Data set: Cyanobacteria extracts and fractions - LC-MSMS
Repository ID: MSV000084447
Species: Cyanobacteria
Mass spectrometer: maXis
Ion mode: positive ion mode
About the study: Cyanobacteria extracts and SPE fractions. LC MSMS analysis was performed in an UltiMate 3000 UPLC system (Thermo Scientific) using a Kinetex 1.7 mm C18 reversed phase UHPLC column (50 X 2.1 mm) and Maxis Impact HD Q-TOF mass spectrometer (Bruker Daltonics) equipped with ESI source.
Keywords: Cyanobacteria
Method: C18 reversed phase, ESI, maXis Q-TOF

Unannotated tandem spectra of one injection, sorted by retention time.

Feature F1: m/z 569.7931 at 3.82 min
mzs <- c(70.034, 116.046, 120.056, 140.084, 141.087, 150.070, 151.074, 158.077, 168.082, 169.084, 170.075, 174.110, 186.093, 187.104, 215.103, 216.102, 220.115, 223.129, 243.097, 250.110, 251.124, 298.144, 306.170, 334.167, 352.184, 408.234, 417.207, 418.208, 432.738, 435.220, 436.237, 437.242, 451.253, 467.252, 467.755, 529.284)
intensities <- c(23, 7, 9, 100, 15, 72, 10, 7, 90, 13, 9, 11, 19, 9, 47, 8, 13, 9, 23, 7, 16, 15, 7, 17, 11, 9, 37, 17, 6, 6, 25, 8, 13, 10, 9, 7)

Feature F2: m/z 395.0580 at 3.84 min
mzs <- c(81.040, 91.023, 95.058, 105.044, 107.064, 109.038, 110.041, 115.030, 117.045, 123.056, 129.044, 130.978, 137.073, 141.043, 141.067, 147.094, 148.064, 148.098, 155.063, 156.075, 157.077, 165.051, 165.071, 166.071, 167.068, 169.080, 179.069, 186.946, 199.047, 259.116, 312.896, 313.129, 314.132, 393.060, 393.226, 395.059)
intensities <- c(7, 7, 10, 11, 5, 100, 11, 5, 10, 12, 5, 7, 6, 4, 5, 10, 13, 4, 5, 6, 6, 6, 6, 5, 6, 4, 6, 6, 5, 5, 7, 35, 7, 47, 7, 89)

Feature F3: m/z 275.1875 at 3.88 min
mzs <- c(91.026, 93.041, 105.043, 107.059, 109.039, 111.054, 117.043, 119.059, 121.075, 129.045, 130.051, 131.061, 133.077, 135.057, 135.093, 142.054, 143.062, 144.069, 145.078, 147.094, 155.064, 156.071, 157.080, 158.087, 159.095, 160.099, 161.075, 169.081, 171.096, 173.112, 174.118, 175.092, 177.107, 183.098, 184.102, 199.130)
intensities <- c(11, 11, 26, 26, 9, 24, 13, 30, 19, 13, 9, 53, 40, 23, 9, 24, 40, 15, 47, 18, 10, 17, 42, 33, 100, 12, 8, 14, 26, 59, 16, 12, 25, 16, 14, 25)

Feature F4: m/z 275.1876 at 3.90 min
mzs <- c(91.025, 93.041, 95.057, 105.043, 107.058, 109.038, 111.054, 117.045, 119.060, 121.076, 129.045, 131.061, 133.077, 135.056, 141.047, 142.054, 143.062, 144.070, 145.078, 147.095, 155.064, 156.070, 157.079, 158.087, 159.095, 160.099, 169.079, 171.096, 173.112, 174.120, 175.091, 177.108, 183.097, 184.104, 199.129, 201.107)
intensities <- c(17, 17, 13, 47, 28, 11, 29, 17, 48, 24, 14, 57, 43, 25, 9, 31, 45, 21, 50, 14, 12, 15, 45, 38, 100, 10, 14, 22, 62, 17, 10, 28, 13, 12, 24, 10)

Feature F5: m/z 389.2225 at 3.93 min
mzs <- c(105.041, 133.077, 145.077, 173.112, 188.899, 206.909, 239.114, 250.960, 276.879, 297.984, 299.146, 312.902, 331.944, 347.173, 387.206, 389.221)
intensities <- c(4, 4, 4, 4, 4, 6, 4, 4, 4, 4, 4, 5, 4, 9, 4, 100)

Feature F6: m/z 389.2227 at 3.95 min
mzs <- c(129.046, 133.077, 143.061, 145.078, 171.096, 183.096, 196.887, 214.907, 237.137, 296.929, 334.920, 347.179, 355.152, 386.322, 389.223)
intensities <- c(4, 3, 6, 3, 32, 7, 3, 3, 2, 3, 2, 3, 3, 2, 100)

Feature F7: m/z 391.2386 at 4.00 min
mzs <- c(93.039, 105.044, 107.059, 117.044, 120.007, 133.073, 145.077, 149.003, 156.070, 159.060, 181.111, 347.172, 349.190, 389.184, 389.222, 391.238)
intensities <- c(5, 5, 5, 7, 4, 5, 6, 4, 5, 5, 4, 4, 7, 7, 16, 100)

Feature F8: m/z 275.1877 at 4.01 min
mzs <- c(91.025, 93.042, 105.043, 107.059, 111.057, 117.044, 119.060, 121.077, 129.044, 131.062, 133.077, 135.057, 142.055, 143.062, 144.069, 145.078, 147.095, 155.064, 156.071, 157.078, 158.089, 159.095, 160.099, 170.087, 171.099, 173.112, 174.118, 175.091, 175.128, 177.107, 183.097, 184.105, 187.093, 199.131, 215.161, 257.178)
intensities <- c(10, 19, 37, 15, 18, 16, 41, 18, 22, 44, 38, 20, 33, 31, 20, 53, 29, 14, 20, 40, 51, 100, 12, 13, 18, 99, 15, 16, 10, 37, 14, 10, 11, 30, 11, 11)

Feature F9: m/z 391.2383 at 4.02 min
mzs <- c(105.042, 119.062, 121.039, 133.077, 145.076, 151.058, 157.079, 159.057, 324.086, 331.153, 333.189, 349.191, 378.143, 389.192, 391.236)
intensities <- c(6, 5, 6, 5, 5, 4, 5, 4, 6, 4, 5, 9, 4, 6, 100)

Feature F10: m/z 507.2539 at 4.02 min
mzs <- c(136.898, 140.044, 224.923, 294.889, 389.141, 418.261, 504.287, 505.280, 507.254)
intensities <- c(2, 6, 4, 2, 3, 2, 17, 5, 100)

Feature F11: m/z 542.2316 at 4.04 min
mzs <- c(86.068, 120.055, 142.100, 170.076, 170.096, 171.099, 185.072, 187.104, 215.101, 220.115, 226.139, 227.986, 228.990, 229.983, 243.098, 252.156, 253.142, 254.135, 298.164, 315.176, 328.192, 336.181, 337.185, 341.692, 354.194, 366.204, 373.070, 375.065, 385.737, 390.730, 391.232, 399.735, 400.235, 410.237, 468.260, 512.283)
intensities <- c(16, 16, 61, 80, 100, 11, 29, 14, 38, 9, 21, 82, 13, 94, 20, 9, 12, 25, 31, 14, 17, 37, 11, 10, 22, 14, 11, 21, 15, 38, 20, 17, 16, 11, 27, 22)

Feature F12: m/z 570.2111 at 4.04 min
mzs <- c(136.088, 140.084, 150.069, 168.081, 181.114, 186.092, 186.130, 209.112, 227.986, 229.984, 251.123, 295.154, 334.166, 347.160, 352.176, 369.172, 386.032, 388.031, 392.177, 415.748, 416.249, 436.237, 447.254, 465.281, 489.655, 510.669, 535.252, 538.191, 539.192, 547.196, 548.201, 560.205, 560.707, 561.204, 561.706, 570.211)
intensities <- c(11, 59, 37, 58, 20, 9, 11, 10, 37, 33, 8, 8, 33, 8, 8, 12, 22, 21, 11, 7, 7, 9, 8, 16, 9, 7, 10, 7, 8, 8, 13, 15, 8, 15, 8, 100)

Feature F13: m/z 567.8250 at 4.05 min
mzs <- c(70.033, 136.088, 140.084, 141.087, 150.069, 151.072, 168.081, 169.085, 181.114, 186.093, 186.129, 209.111, 223.127, 227.986, 229.984, 251.124, 274.130, 295.152, 334.166, 335.168, 352.177, 372.729, 386.032, 388.030, 415.749, 419.260, 430.259, 436.239, 447.255, 451.250, 465.281, 465.784, 547.201, 548.197, 559.325, 561.201)
intensities <- c(13, 17, 100, 14, 71, 8, 99, 10, 28, 17, 14, 15, 10, 20, 18, 16, 10, 13, 75, 13, 14, 11, 11, 10, 18, 12, 10, 16, 17, 8, 24, 15, 9, 9, 16, 8)

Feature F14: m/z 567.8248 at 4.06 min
mzs <- c(70.033, 136.088, 140.084, 141.086, 150.069, 153.116, 168.081, 169.085, 181.114, 186.093, 186.130, 209.111, 223.128, 227.987, 229.984, 251.125, 274.131, 295.153, 308.151, 334.166, 335.169, 352.177, 372.729, 401.751, 415.748, 416.251, 419.257, 430.260, 436.239, 447.257, 451.250, 465.279, 465.785, 476.320, 519.311, 559.324)
intensities <- c(12, 17, 100, 10, 53, 6, 83, 7, 28, 12, 17, 15, 9, 6, 5, 13, 9, 10, 6, 67, 11, 12, 11, 6, 10, 7, 10, 13, 13, 13, 10, 18, 10, 5, 5, 11)

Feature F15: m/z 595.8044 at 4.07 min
mzs <- c(114.065, 142.063, 150.069, 170.076, 197.110, 215.102, 215.118, 227.986, 229.983, 274.131, 308.149, 326.161, 376.713, 377.215, 421.239, 444.708, 456.261, 503.249, 503.750, 504.252, 504.753, 595.803)
intensities <- c(10, 18, 9, 9, 6, 7, 6, 12, 10, 5, 21, 5, 12, 6, 8, 4, 4, 100, 58, 16, 5, 18)

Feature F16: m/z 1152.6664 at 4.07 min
mzs <- c(140.084, 150.069, 168.081, 169.085, 181.114, 209.111, 223.128, 241.140, 251.125, 334.166, 335.169, 352.177, 386.201, 387.205, 408.243, 436.239, 437.242, 438.244, 447.257, 499.286, 519.278, 520.282, 632.366, 633.367, 634.371, 681.398, 682.403, 699.409, 700.413, 949.549, 950.549, 1134.656, 1135.659, 1136.661)
intensities <- c(24, 9, 67, 7, 6, 12, 14, 6, 10, 100, 18, 6, 51, 11, 14, 92, 23, 4, 11, 6, 37, 11, 52, 19, 6, 11, 5, 34, 14, 13, 7, 37, 26, 11)

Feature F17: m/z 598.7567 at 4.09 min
mzs <- c(114.065, 142.063, 150.069, 170.076, 197.110, 215.103, 215.118, 227.986, 229.984, 274.131, 308.149, 309.153, 326.161, 376.713, 377.214, 393.241, 421.238, 425.234, 444.709, 456.260, 503.249, 503.751, 504.252, 504.752, 505.249, 595.804, 596.305, 596.806)
intensities <- c(15, 28, 10, 11, 7, 10, 8, 12, 13, 6, 29, 5, 8, 15, 8, 4, 13, 5, 4, 6, 100, 58, 23, 5, 4, 18, 12, 7)

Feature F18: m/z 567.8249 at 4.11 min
mzs <- c(70.033, 86.067, 136.088, 140.084, 141.087, 150.069, 153.116, 168.081, 169.085, 181.114, 186.093, 186.130, 209.111, 223.127, 251.125, 274.131, 295.154, 334.166, 335.170, 352.178, 372.727, 373.231, 386.199, 415.748, 416.250, 419.259, 430.260, 430.761, 436.238, 447.256, 451.251, 465.280, 465.785, 476.319, 559.323, 560.325)
intensities <- c(14, 5, 18, 100, 9, 49, 7, 85, 9, 26, 15, 15, 14, 7, 13, 9, 12, 62, 12, 15, 9, 6, 5, 11, 5, 10, 8, 5, 13, 13, 9, 17, 9, 6, 12, 5)

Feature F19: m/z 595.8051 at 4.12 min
mzs <- c(140.083, 150.069, 168.081, 215.101, 274.132, 334.165, 447.255, 503.249, 503.750, 504.252, 504.752, 595.803)
intensities <- c(18, 20, 17, 7, 5, 11, 5, 100, 62, 20, 5, 20)

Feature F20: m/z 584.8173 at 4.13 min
mzs <- c(70.033, 120.055, 140.084, 141.087, 150.069, 151.073, 168.081, 169.084, 170.076, 186.093, 187.100, 215.101, 220.116, 223.127, 243.098, 251.125, 295.154, 308.117, 334.166, 335.169, 352.178, 389.720, 390.222, 419.258, 432.742, 433.242, 436.238, 447.254, 447.756, 451.249, 465.267, 482.278, 482.778, 510.305, 519.278, 559.320)
intensities <- c(7, 5, 100, 7, 55, 5, 87, 8, 13, 15, 7, 30, 16, 9, 14, 12, 12, 6, 59, 13, 15, 10, 6, 7, 11, 6, 14, 23, 6, 11, 6, 17, 10, 5, 6, 9)

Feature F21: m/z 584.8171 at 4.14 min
mzs <- c(70.033, 120.054, 140.084, 141.087, 150.069, 151.072, 168.081, 169.084, 170.076, 186.094, 187.103, 215.101, 216.104, 220.117, 223.127, 243.098, 251.124, 295.154, 308.117, 334.167, 335.169, 352.178, 389.722, 419.260, 432.743, 433.242, 436.239, 447.254, 447.757, 448.260, 451.249, 465.266, 482.278, 482.778, 510.305, 559.325)
intensities <- c(11, 6, 100, 11, 57, 7, 91, 11, 17, 16, 6, 30, 6, 14, 6, 13, 14, 11, 7, 69, 14, 17, 8, 9, 10, 6, 15, 21, 6, 6, 9, 7, 19, 10, 6, 9)

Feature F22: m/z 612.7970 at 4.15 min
mzs <- c(150.069, 308.120, 461.700, 520.242, 520.743, 521.244, 521.746, 612.796)
intensities <- c(8, 5, 5, 100, 66, 22, 5, 21)

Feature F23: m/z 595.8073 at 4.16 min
mzs <- c(70.033, 120.055, 140.084, 141.087, 150.069, 168.081, 169.084, 170.076, 186.093, 187.103, 215.101, 220.116, 223.127, 243.098, 251.125, 295.153, 308.118, 334.167, 335.169, 352.178, 389.721, 419.257, 432.742, 433.243, 436.240, 446.739, 447.254, 447.756, 451.252, 465.266, 482.277, 482.779, 503.248, 503.751, 519.279, 559.325)
intensities <- c(11, 7, 100, 10, 73, 92, 11, 16, 16, 7, 33, 13, 7, 15, 13, 15, 6, 69, 14, 16, 11, 8, 13, 7, 20, 6, 27, 6, 11, 8, 24, 13, 23, 13, 7, 10)

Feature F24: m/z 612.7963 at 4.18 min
mzs <- c(150.069, 308.119, 461.700, 520.242, 520.743, 521.245, 521.746, 612.796)
intensities <- c(9, 5, 5, 100, 64, 22, 5, 23)

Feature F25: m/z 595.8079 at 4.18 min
mzs <- c(70.033, 120.055, 140.084, 141.087, 150.069, 151.072, 168.081, 169.084, 170.076, 186.093, 187.102, 215.101, 216.105, 220.117, 223.128, 243.098, 251.125, 295.154, 334.167, 335.169, 352.178, 389.721, 419.260, 420.186, 432.741, 433.244, 436.239, 447.255, 447.755, 451.250, 465.268, 482.277, 482.780, 503.250, 519.279, 559.323)
intensities <- c(11, 7, 100, 8, 60, 7, 93, 11, 15, 16, 5, 32, 5, 13, 8, 16, 12, 11, 62, 11, 14, 10, 7, 5, 12, 6, 17, 25, 5, 10, 6, 26, 14, 7, 7, 9)

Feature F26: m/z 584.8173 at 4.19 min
mzs <- c(70.033, 120.055, 140.084, 141.087, 150.069, 151.072, 168.081, 169.084, 170.076, 174.108, 186.093, 187.103, 215.101, 220.117, 223.127, 243.098, 251.125, 295.154, 308.118, 334.166, 335.170, 352.178, 389.722, 419.259, 432.741, 433.243, 436.239, 447.255, 447.756, 451.251, 465.268, 482.278, 482.779, 510.306, 519.277, 559.323)
intensities <- c(13, 7, 100, 9, 53, 5, 87, 8, 18, 5, 16, 7, 30, 14, 8, 13, 14, 12, 6, 65, 13, 15, 9, 10, 8, 5, 13, 24, 6, 9, 7, 15, 9, 6, 5, 9)

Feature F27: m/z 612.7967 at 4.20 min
mzs <- c(150.069, 308.119, 461.700, 520.241, 520.743, 521.245, 521.744, 612.796)
intensities <- c(8, 5, 4, 100, 62, 20, 5, 20)

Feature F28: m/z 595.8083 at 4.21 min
mzs <- c(70.033, 120.055, 140.083, 141.087, 150.069, 151.072, 168.081, 169.085, 170.076, 186.093, 187.103, 215.101, 220.116, 223.128, 243.098, 251.125, 295.152, 334.166, 335.170, 352.178, 389.721, 419.258, 420.188, 432.741, 433.243, 436.238, 447.254, 447.755, 451.250, 465.265, 482.277, 482.780, 503.249, 519.277, 559.322, 570.816)
intensities <- c(9, 6, 100, 10, 57, 7, 89, 9, 16, 16, 7, 30, 14, 7, 17, 10, 12, 64, 13, 15, 11, 7, 6, 14, 6, 18, 23, 7, 11, 9, 23, 12, 9, 7, 10, 6)

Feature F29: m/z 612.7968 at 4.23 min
mzs <- c(150.069, 308.118, 461.700, 511.236, 520.241, 520.744, 521.244, 521.744, 612.796)
intensities <- c(9, 5, 6, 5, 100, 66, 21, 6, 21)

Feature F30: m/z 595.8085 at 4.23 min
mzs <- c(70.034, 120.055, 140.083, 141.088, 150.069, 151.073, 168.081, 169.084, 170.076, 186.093, 215.101, 220.118, 223.125, 243.096, 251.124, 280.151, 295.152, 308.118, 334.166, 335.169, 352.178, 389.720, 419.260, 432.741, 436.238, 446.739, 447.253, 451.250, 478.263, 482.277, 482.780, 503.247, 503.750, 510.303, 519.274, 559.325)
intensities <- c(7, 8, 98, 13, 84, 12, 100, 12, 21, 14, 40, 14, 9, 16, 14, 7, 14, 8, 77, 14, 14, 13, 10, 17, 21, 13, 20, 11, 6, 20, 9, 25, 19, 8, 6, 11)
